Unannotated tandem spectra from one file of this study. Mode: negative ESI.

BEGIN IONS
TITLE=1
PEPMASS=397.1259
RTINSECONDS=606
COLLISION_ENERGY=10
113.0243 1
175.0247 1
339.1663 1
397.1248 100
END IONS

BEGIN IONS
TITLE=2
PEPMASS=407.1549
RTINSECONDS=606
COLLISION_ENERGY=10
339.1663 31
361.1483 1
407.1538 100
END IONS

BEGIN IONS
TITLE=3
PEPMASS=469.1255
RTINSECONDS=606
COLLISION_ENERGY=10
423.1187 100
469.1245 40
END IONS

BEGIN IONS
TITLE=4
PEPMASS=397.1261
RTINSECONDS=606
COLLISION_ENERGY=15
113.0243 2
175.0247 1
187.0070 1
221.0457 1
221.0822 1
339.1664 12
397.1250 100
END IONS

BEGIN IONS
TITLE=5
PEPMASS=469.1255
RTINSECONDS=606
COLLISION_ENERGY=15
423.1187 100
469.1267 5
END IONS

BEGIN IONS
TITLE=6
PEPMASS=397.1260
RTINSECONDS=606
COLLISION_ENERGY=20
113.0243 7
187.0070 4
221.0820 4
339.1662 96
397.1251 100
END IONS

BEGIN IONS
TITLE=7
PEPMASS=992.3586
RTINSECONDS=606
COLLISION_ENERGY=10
701.2615 100
702.2653 15
992.3572 93
END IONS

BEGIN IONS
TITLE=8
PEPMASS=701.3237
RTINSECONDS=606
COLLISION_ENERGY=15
339.1662 100
END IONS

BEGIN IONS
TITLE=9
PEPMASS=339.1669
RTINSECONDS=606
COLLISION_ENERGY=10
339.1662 100
END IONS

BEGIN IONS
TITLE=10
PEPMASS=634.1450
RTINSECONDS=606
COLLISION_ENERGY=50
79.9558 8
80.9635 3
134.0594 4
176.0339 10
178.0496 100
179.0530 6
258.0067 56
259.0101 4
END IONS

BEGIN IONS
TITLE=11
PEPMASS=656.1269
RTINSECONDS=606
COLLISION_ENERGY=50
79.9557 10
80.9635 3
134.0595 5
176.0339 13
178.0494 100
179.0530 7
258.0066 85
259.0100 6
END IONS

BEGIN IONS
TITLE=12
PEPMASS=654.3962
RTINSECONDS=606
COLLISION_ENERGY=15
173.1040 5
283.1780 2
304.9137 2
436.2566 3
610.3681 15
654.3945 100
END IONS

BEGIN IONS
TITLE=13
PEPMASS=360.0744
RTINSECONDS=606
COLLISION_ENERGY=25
113.0243 3
145.0618 56
156.0455 5
284.1044 6
302.1150 100
306.0865 7
324.0969 18
360.0739 4
END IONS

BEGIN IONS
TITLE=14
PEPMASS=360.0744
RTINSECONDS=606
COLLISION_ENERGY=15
113.0243 3
302.1148 93
324.0969 27
360.0736 100
END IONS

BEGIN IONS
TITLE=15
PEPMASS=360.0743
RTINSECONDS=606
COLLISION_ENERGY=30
127.0512 5
145.0618 100
156.0454 10
258.1250 4
284.1044 5
302.1150 47
306.0864 8
324.0969 8
END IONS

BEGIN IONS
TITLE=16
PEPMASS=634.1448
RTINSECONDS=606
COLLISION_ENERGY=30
178.0494 4
258.0067 100
259.0102 8
END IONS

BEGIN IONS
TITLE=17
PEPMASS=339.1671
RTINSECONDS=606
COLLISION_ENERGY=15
113.0243 1
339.1663 100
END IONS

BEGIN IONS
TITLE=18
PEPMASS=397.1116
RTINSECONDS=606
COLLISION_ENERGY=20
113.0235 2
175.0238 1
221.0446 1
249.0609 1
271.0431 1
353.1220 1
397.1112 100
END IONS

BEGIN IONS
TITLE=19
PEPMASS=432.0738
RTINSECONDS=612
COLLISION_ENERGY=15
386.0673 100
432.0727 14
END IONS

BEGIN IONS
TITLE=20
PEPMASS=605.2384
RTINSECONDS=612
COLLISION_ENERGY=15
302.1148 100
END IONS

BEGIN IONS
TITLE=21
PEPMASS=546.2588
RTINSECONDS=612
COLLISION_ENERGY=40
114.0922 3
127.0512 26
128.0352 4
145.0618 100
156.0454 6
181.1346 14
199.1452 4
225.1246 11
243.1352 53
258.1250 3
302.1149 14
END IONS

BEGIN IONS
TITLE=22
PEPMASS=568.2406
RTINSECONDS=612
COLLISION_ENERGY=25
145.0618 15
225.1245 3
243.1352 100
302.1148 89
324.0968 13
568.2388 5
END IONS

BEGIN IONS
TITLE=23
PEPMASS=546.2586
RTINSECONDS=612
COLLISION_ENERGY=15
243.1352 100
302.1148 82
END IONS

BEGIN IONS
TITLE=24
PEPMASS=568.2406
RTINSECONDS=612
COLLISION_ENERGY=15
243.1352 52
302.1149 50
324.0969 6
454.0549 3
568.2391 100
END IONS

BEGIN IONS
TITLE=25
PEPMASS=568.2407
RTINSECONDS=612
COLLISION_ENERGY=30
127.0512 7
145.0618 47
156.0454 3
225.1246 8
243.1352 100
284.1044 4
302.1149 75
306.0864 4
324.0969 12
END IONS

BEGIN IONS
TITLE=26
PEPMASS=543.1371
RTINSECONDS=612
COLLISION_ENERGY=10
367.1034 2
543.1357 100
END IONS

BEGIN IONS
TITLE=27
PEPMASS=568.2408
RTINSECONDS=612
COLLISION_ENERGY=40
127.0512 25
128.0352 4
145.0618 100
156.0454 8
181.1346 14
199.1452 3
225.1246 9
243.1352 41
258.1250 4
302.1149 16
306.0863 6
324.0971 4
END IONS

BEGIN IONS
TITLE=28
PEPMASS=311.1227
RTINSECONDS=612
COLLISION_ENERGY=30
114.0918 8
127.0507 51
128.0347 7
145.0613 61
146.9606 3
174.9556 5
181.1341 41
182.0817 5
199.1447 10
225.1241 24
238.0394 3
243.1347 100
244.1383 6
266.0344 17
END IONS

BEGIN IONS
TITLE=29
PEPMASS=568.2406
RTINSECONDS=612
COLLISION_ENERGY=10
243.1352 5
302.1148 5
359.1350 1
522.0424 2
568.2391 100
END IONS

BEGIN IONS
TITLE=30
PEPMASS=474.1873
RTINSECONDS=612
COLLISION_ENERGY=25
145.0618 4
208.0615 12
225.1245 6
243.1352 100
END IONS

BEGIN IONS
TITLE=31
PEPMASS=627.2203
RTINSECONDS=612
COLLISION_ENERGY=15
302.1148 100
324.0960 14
627.2188 85
END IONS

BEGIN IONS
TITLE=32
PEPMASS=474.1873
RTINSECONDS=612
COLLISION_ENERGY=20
208.0615 11
243.1352 100
338.0196 3
474.1860 15
END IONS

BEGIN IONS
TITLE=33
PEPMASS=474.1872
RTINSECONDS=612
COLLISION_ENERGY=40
101.0719 4
114.0923 17
127.0512 79
128.0352 10
135.0451 3
145.0618 88
164.0716 11
181.1346 68
199.1452 12
208.0615 25
225.1245 27
243.1351 100
292.0142 12
END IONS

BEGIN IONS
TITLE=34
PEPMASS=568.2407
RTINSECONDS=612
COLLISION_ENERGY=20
145.0618 4
243.1352 100
302.1149 96
324.0969 13
568.2393 29
END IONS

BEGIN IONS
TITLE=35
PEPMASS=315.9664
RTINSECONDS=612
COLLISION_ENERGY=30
176.0346 3
178.0503 15
258.0074 100
259.0108 8
END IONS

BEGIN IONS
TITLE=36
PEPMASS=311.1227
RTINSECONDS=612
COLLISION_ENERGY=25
127.0506 14
145.0613 18
174.9555 4
181.1341 8
199.1447 4
225.1241 15
243.1347 100
244.1384 7
266.0344 14
END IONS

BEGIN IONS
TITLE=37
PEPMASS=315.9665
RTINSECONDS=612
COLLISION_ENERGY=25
178.0503 3
258.0074 100
259.0108 8
END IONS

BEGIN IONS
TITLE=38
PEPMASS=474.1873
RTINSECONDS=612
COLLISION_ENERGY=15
208.0616 9
243.1352 100
338.0198 5
474.1860 97
END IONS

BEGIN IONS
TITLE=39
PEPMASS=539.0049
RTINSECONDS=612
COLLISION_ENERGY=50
79.9561 9
80.9639 4
134.0599 4
176.0342 11
178.0498 100
179.0533 7
258.0069 69
259.0104 5
END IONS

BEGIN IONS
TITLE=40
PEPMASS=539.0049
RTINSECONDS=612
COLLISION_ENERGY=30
258.0069 100
259.0103 7
END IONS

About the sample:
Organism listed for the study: Homo sapiens
Dataset: Recurrent unidentified spectra of human urine (consensus spectra)
